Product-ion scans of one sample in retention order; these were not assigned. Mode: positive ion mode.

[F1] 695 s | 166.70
mass         int
104.84       16
110.75       9
119.76       89
120.87       22
122.74       14
124.76       13
134.56       17
138.48       5
147.77       9
148.62       14
150.42       8
152.55       100
166.82       38

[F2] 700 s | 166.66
mass         int
106.65       18
119.91       31
121.05       8
132.71       10
134.56       30
148.75       60
149.67       34
152.43       100
156.63       8
166.85       4

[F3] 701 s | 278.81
mass         int
148.77       42
166.60       47
186.60       6
201.69       5
203.50       7
204.50       100
217.94       3
220.80       11
222.28       9
250.12       20
260.35       9
261.98       5
275.72       14
279.10       14

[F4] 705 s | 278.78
mass         int
148.86       45
166.63       27
201.85       4
204.46       100
219.51       10
222.83       14
228.70       2
236.01       4
261.14       7
261.82       3
264.36       6

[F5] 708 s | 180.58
mass         int
104.68       12
105.62       27
119.01       3
122.84       15
131.57       4
134.68       6
138.49       10
148.83       100
150.37       17
152.68       27
162.63       91
165.99       23
166.59       5
180.92       25

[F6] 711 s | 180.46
mass         int
104.64       50
134.66       6
136.53       22
149.05       37
150.86       15
151.54       3
161.37       8
162.84       100
164.87       17
166.03       15
178.49       8

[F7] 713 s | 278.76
mass         int
140.14       9
148.74       51
149.48       22
166.54       82
203.15       8
204.54       100
224.94       12
232.75       9
244.44       11
250.72       6
261.65       12
278.82       4

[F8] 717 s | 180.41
mass         int
83.58        5
104.58       5
105.59       3
106.74       6
122.63       35
132.66       3
134.75       6
136.48       5
147.96       11
148.68       8
152.65       9
162.67       100
166.79       3
168.52       2
177.45       16
178.33       3

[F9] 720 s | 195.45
mass         int
106.46       10
121.05       10
132.62       4
138.64       8
148.93       3
150.96       4
162.03       15
162.64       100
163.74       48
165.55       24
167.00       7
170.83       4
176.66       10
177.29       7
180.50       66
181.29       21
195.57       16

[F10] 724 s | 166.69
mass         int
93.04        33
104.60       40
119.76       100
122.62       63
133.47       12
134.61       51
136.60       6
148.70       64
149.32       6
152.52       55
165.07       26
166.64       12

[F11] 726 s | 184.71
mass         int
54.80        10
96.82        10
112.98       8
115.04       6
124.34       11
126.94       6
127.80       17
138.91       22
154.72       40
155.62       100
156.91       24
158.83       27
166.77       89
167.51       25
169.59       5
170.27       4
174.24       22
184.85       17

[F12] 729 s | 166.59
mass         int
74.78        12
81.97        6
95.66        10
104.86       34
108.32       6
118.68       8
119.77       21
122.45       18
133.79       17
134.47       31
138.73       36
146.63       14
148.71       40
150.58       8
151.33       20
152.51       100
166.90       22

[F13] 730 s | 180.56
mass         int
104.80       24
105.67       19
122.66       32
134.38       10
147.68       12
149.59       16
152.48       3
161.50       12
162.60       100
164.38       13
166.21       31

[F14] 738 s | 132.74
mass         int
85.68        39
87.81        5
88.70        4
90.97        7
100.77       32
103.62       6
104.73       5
118.54       100
132.96       24

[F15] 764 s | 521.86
mass         int
239.59       6
243.79       10
283.56       14
287.74       17
297.66       29
331.67       3
333.67       56
377.46       12
380.64       21
381.49       9
394.07       12
395.08       20
395.69       100
409.18       59
409.78       49
438.22       11
494.11       6
503.81       4
505.91       18
506.99       7

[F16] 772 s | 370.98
mass         int
110.79       4
127.42       6
128.84       5
239.51       3
240.16       4
253.85       5
258.60       15
278.58       4
282.46       2
298.15       5
299.51       6
300.71       4
312.17       7
324.96       3
340.83       7
342.54       4
345.41       7
347.55       10
353.02       9
354.65       100
357.47       14
371.08       3

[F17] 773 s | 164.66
mass         int
75.69        10
89.93        13
107.84       6
108.81       12
119.81       8
120.64       7
130.81       5
131.61       10
132.59       100
133.41       9
136.58       9
146.80       4
149.61       30
150.44       42
162.56       10
164.69       13

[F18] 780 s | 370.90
mass         int
128.85       6
146.36       8
226.37       5
258.85       3
306.36       5
311.90       4
335.84       4
345.49       2
354.71       100
356.92       6

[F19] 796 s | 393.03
mass         int
112.37       6
148.89       100
149.92       71
150.97       9
166.60       57
167.70       31
168.77       13
244.62       2
259.36       13
260.18       10
261.27       56
262.24       7
278.79       55
279.72       68
280.71       23
364.88       2

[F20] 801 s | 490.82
mass         int
244.60       4
265.17       3
266.59       46
284.60       12
360.31       9
377.58       18
378.67       100
388.36       2
391.42       5
392.38       7
394.75       2
403.48       2
408.29       4
409.56       17
410.33       7
447.09       5
458.85       5
472.22       5
472.91       9
478.33       7
491.11       6

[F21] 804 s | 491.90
mass         int
222.61       4
228.69       5
266.68       59
267.57       4
285.38       6
298.38       4
304.91       5
334.57       9
352.10       12
378.66       100
379.70       47
383.84       6
394.14       24
395.41       7
397.54       5
409.17       13
413.25       5
447.65       4
472.77       6
474.11       5
481.21       6
483.48       17

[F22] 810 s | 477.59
mass         int
219.78       8
316.93       10
334.37       19
335.74       22
368.30       17
379.72       21
381.29       47
382.22       26
407.64       34
418.37       6
419.29       6
436.94       23
454.85       15
459.78       100
463.00       16

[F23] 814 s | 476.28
mass         int
242.85       12
283.22       14
334.61       28
335.59       47
341.56       10
348.69       18
349.32       10
352.67       55
353.70       29
359.69       10
363.87       19
368.23       14
370.17       13
378.52       20
379.59       28
380.33       52
381.45       66
395.63       11
415.84       14
435.10       24
455.82       34
458.94       100

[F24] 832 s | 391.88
mass         int
112.40       5
148.88       100
149.90       4
162.72       2
165.80       2
166.64       46
259.37       3
260.40       33
278.64       77
279.79       3

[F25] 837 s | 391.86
mass         int
112.78       2
148.87       99
149.95       4
162.83       2
166.64       41
259.11       2
259.82       7
260.44       23
278.60       100
279.84       3

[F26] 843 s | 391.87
mass         int
112.59       4
148.88       100
166.67       48
260.33       38
278.62       93
279.69       3

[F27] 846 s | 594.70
mass         int
262.58       87
420.88       47
431.45       98
474.88       100
526.53       35
530.64       61
536.99       75
540.90       41
546.15       73
548.80       18
559.16       60

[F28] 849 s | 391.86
mass         int
112.52       5
148.90       100
166.01       2
166.67       44
258.81       2
259.51       4
260.35       29
277.54       2
278.65       79

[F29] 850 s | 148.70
mass         int
106.56       8
114.63       2
116.54       100
120.77       2
129.67       6
130.68       8
133.28       3
134.40       24
148.77       19

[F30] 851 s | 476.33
mass         int
300.78       18
327.82       31
333.49       40
334.40       72
335.80       49
336.56       21
338.87       60
351.99       57
353.54       100
354.61       42
362.86       36
363.67       24
367.34       31
368.29       25
380.08       21
380.96       77
387.63       19
393.96       18
395.36       22
407.22       37
412.85       16
416.53       46

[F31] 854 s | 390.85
mass         int
148.88       100
166.65       46
260.28       17
277.71       2
278.61       62

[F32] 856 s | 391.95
mass         int
112.51       5
148.86       100
149.91       2
166.64       43
258.16       2
259.17       2
259.80       6
260.44       25
277.85       3
278.63       70
279.59       4

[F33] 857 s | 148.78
mass         int
104.60       3
114.98       5
115.86       4
116.55       100
134.35       24
148.87       25

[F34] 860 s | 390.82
mass         int
112.53       3
148.89       100
165.98       3
166.69       45
180.70       3
259.46       2
260.39       20
277.83       4
278.64       73

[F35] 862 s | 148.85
mass         int
87.61        12
93.04        5
105.20       6
105.89       5
116.55       100
130.76       5
133.69       7
134.55       34
148.89       93

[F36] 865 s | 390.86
mass         int
112.47       3
148.89       100
162.87       3
166.65       52
259.77       7
260.51       12
278.63       60

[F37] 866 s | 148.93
mass         int
72.44        10
104.89       4
116.57       100
119.01       2
129.83       9
130.67       12
132.88       6
134.37       64
139.99       3
148.90       64

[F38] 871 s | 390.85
mass         int
112.57       3
148.87       100
166.67       54
180.72       2
259.50       3
260.42       20
277.67       2
278.64       71

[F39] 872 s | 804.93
mass         int
413.02       100
414.01       93
415.05       4
525.10       3
637.83       7
641.85       13
703.92       2
742.57       3
768.50       2
773.08       14
783.34       7
786.23       13
795.94       8

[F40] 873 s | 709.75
mass         int
214.64       20
230.81       20
318.48       10
419.10       12
425.42       16
453.02       41
499.78       68
509.26       38
520.73       52
537.44       9
538.62       13
585.85       22
589.87       6
601.28       21
648.40       100
677.09       71
701.74       7
709.83       7

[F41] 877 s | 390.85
mass         int
112.66       5
148.91       100
166.65       46
180.76       2
259.40       3
260.37       13
277.96       7
278.65       65

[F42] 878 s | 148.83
mass         int
104.79       2
114.89       2
116.55       100
120.58       3
130.34       3
134.38       26
148.75       38

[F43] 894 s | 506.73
mass         int
299.94       84
312.18       11
341.88       53
350.82       63
384.74       100
430.02       44
445.57       30
452.06       26
460.58       22
461.94       37
472.18       69
488.77       88
506.97       31

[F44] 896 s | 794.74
mass         int
532.10       28
615.11       12
621.05       49
650.30       100
652.34       20
675.90       5
696.61       62
748.71       51
758.29       10

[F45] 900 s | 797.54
mass         int
407.20       76
499.73       32
645.91       100
684.91       85
688.17       31
717.41       6
728.37       41
779.17       50
780.32       49
790.94       50

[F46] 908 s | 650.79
mass         int
386.45       49
503.01       51
538.96       100
570.73       70
582.52       82
587.51       17
591.77       13
603.64       31
622.02       50
633.12       61
651.14       25

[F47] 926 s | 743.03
mass         int
352.15       20
352.84       32
370.20       94
384.96       4
430.12       16
479.27       10
547.11       17
629.94       7
645.79       15
657.68       19
669.67       41
671.59       19
695.01       11
711.55       5
723.50       27
725.31       27
726.00       6
731.99       17
733.11       23
738.96       31
743.16       100

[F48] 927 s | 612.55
mass         int
218.46       100
253.74       4
284.94       49
310.93       13
372.33       24
441.49       41
490.60       10
518.85       24
580.87       33
612.32       81

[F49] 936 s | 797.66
mass         int
609.61       76
684.98       32
727.03       79
730.59       70
739.28       100
750.63       15
753.22       37
765.71       60
767.91       44
772.61       46
779.65       22

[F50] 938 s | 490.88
mass         int
248.61       9
265.39       21
266.56       100
280.57       11
314.78       9
347.46       16
371.79       9
378.69       88
392.72       17
393.99       28
396.49       9
408.54       16
410.24       21
419.60       41
425.43       7
434.84       9
444.44       10
454.09       11
459.25       28
462.49       18
481.42       10
491.14       15

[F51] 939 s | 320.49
mass         int
162.75       9
171.05       10
180.84       10
183.05       12
234.69       18
278.58       9
292.43       9
294.67       12
299.24       34
302.45       100
306.66       10
320.11       6
320.78       21

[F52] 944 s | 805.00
mass         int
392.55       4
412.99       100
414.03       72
430.49       4
523.62       3
526.28       8
659.75       3
750.58       16
761.13       5
786.85       8

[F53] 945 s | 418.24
mass         int
238.58       47
289.34       44
303.95       42
305.93       15
321.22       23
328.46       14
351.23       100
352.96       16
371.85       9
374.34       21
390.05       6
397.86       53
404.24       33
418.38       8

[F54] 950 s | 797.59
mass         int
566.72       36
680.79       5
683.24       10
728.38       17
731.02       33
734.35       13
785.76       16
797.27       100

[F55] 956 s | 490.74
mass         int
238.85       6
248.61       6
250.97       21
266.71       100
280.56       14
281.48       4
284.23       5
289.84       7
297.25       10
364.59       2
367.08       18
378.63       35
393.46       12
394.97       22
409.83       14
426.64       10
438.31       5
441.88       11
442.82       3
462.42       10

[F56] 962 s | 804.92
mass         int
301.04       5
412.97       84
414.00       100
420.90       6
442.50       6
694.75       4
706.01       6
713.81       7
760.10       3
768.70       3
770.20       9
783.22       11
805.09       16

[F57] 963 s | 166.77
mass         int
94.68        10
119.85       100
122.72       15
134.68       62
148.85       91
152.58       81
156.89       7
162.77       11
166.70       72

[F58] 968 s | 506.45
mass         int
198.15       10
257.49       42
341.65       37
359.94       11
368.26       5
402.47       12
404.76       15
425.93       36
433.46       23
439.40       7
460.89       15
469.93       62
474.94       44
489.30       63
497.17       29
506.25       100

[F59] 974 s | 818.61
mass         int
587.28       30
640.06       30
644.85       30
664.02       45
698.16       22
737.35       26
768.24       33
787.80       12
788.64       17
796.67       12
799.98       15
801.13       11
811.63       100
814.61       35
818.64       5

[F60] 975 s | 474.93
mass         int
222.31       8
316.75       18
333.65       9
334.58       63
348.57       16
350.28       14
351.28       9
352.21       100
361.53       4
362.76       21
364.96       10
365.85       17
366.45       18
370.03       6
379.42       21
380.28       48
393.37       5
394.32       36
395.29       5
399.48       3
425.07       3
474.80       17

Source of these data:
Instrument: LCQ Advantage
Run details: treatment: untreated; run type: medium control
Dataset: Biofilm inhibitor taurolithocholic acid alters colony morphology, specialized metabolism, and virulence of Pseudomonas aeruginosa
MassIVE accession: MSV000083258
